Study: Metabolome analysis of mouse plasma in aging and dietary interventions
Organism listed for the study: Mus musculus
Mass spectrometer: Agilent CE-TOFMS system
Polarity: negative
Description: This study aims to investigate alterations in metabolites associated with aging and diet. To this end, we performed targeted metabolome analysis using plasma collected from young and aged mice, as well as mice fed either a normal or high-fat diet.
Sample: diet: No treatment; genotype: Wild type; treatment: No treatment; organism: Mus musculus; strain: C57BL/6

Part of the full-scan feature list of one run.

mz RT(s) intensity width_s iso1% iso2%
121.291 345 2.3e3 6 - -
121.534 345 1.6e3 9 - -
61.837 345 1.4e3 5 - -
119.834 346 8.5e3 3 - -
121.207 346 2.3e3 5 - -
61.253 346 2.3e3 5 - -
121.573 346 1.5e3 5 - -
73.031 347 1.5e3 59 - -
682.020 348 1.5e3 5 - -
58.941 349 4.8e3 5 - -
121.188 349 2.3e3 8 - -
92.705 349 1.4e3 9 - -
62.158 349 1.3e3 6 - -
92.558 350 1.8e3 5 - -
58.709 350 4.1e3 9 - -
91.036 350 1.6e3 6 - -
61.714 351 1.5e3 7 - -
121.977 352 1.3e3 7 - -
60.441 352 4.5e3 5 - -
120.715 352 3.2e3 5 - -
94.992 352 1.5e3 5 - -
61.737 352 1.5e3 6 - -
59.949 353 7.7e3 7 - -
60.184 353 7.1e3 29 - -
94.018 353 4.0e3 12 - -
120.664 353 3.2e3 5 - -
61.966 353 1.4e3 5 - -
120.172 354 7.5e3 15 - -
92.223 354 4.5e3 10 - -
58.900 354 4.1e3 4 - -
58.554 354 3.1e3 7 - -
134.047 354 2.6e3 12 - -
92.408 354 2.5e3 7 - -
118.451 354 1.9e3 5 - -
61.463 354 1.8e3 6 - -
61.326 356 2.1e3 7 - -
106.021 356 2.2e3 19 - -
121.245 356 2.2e3 9 - -
121.175 357 2.4e3 5 - -
118.971 357 1.7e3 6 - -
58.971 358 4.5e3 11 - -
92.654 358 1.4e3 9 - -
60.238 358 6.2e3 9 - -
120.536 359 3.6e3 4 - -
118.438 360 1.9e3 11 - -
121.842 360 1.4e3 5 - -
60.373 360 4.9e3 7 - -
61.837 360 1.4e3 6 - -
106.025 361 2.2e3 18 - -
60.428 362 4.3e3 3 - -
60.699 362 3.1e3 6 - -
118.933 362 1.8e3 9 - -
60.636 362 3.2e3 9 - -
194.988 362 2.2e3 12 - -
94.990 362 1.4e3 9 - -
118.261 363 2.0e3 5 - -
294.981 364 1.9e3 58 - -
77.022 364 1.3e3 8 - -
119.987 365 6.2e3 6 - -
60.405 365 4.6e3 7 - -
121.508 365 1.7e3 5 - -
62.190 366 1.3e3 5 - -
141.018 366 1.3e3 13 - -
60.504 366 4.1e3 6 - -
134.043 366 2.8e3 85 - -
121.893 368 1.4e3 7 - -
61.089 368 3.0e3 7 - -
58.771 369 4.3e3 6 - -
58.633 369 3.7e3 4 - -
120.274 370 5.4e3 7 - -
120.900 370 2.5e3 3 - -
60.165 371 7.1e3 7 - -
58.744 371 4.2e3 5 - -
117.940 371 1.4e3 7 - -
194.988 372 2.3e3 4 - -
121.400 372 1.9e3 6 - -
89.027 372 1.5e3 13 - -
118.615 372 1.8e3 5 - -
94.992 372 1.6e3 20 - -
58.855 373 4.1e3 3 - -
61.874 373 1.5e3 15 - -
62.085 373 1.3e3 3 - -
120.484 374 4.0e3 5 - -
62.031 374 2.8e3 13 - -
60.545 374 3.7e3 4 - -
124.039 374 2.6e3 6 - -
61.340 374 2.0e3 5 - -
120.255 375 5.7e3 3 - -
118.292 375 2.1e3 5 - -
61.509 375 1.7e3 3 - -
120.395 376 4.6e3 7 - -
92.291 376 3.6e3 11 - -
61.790 376 1.5e3 5 - -
123.988 377 1.9e3 5 - -
194.988 378 2.1e3 17 - -
60.835 378 2.8e3 8 - -
58.629 379 3.9e3 6 - -
118.539 379 1.8e3 7 - -
120.759 380 2.9e3 5 - -
60.184 380 6.8e3 15 - -
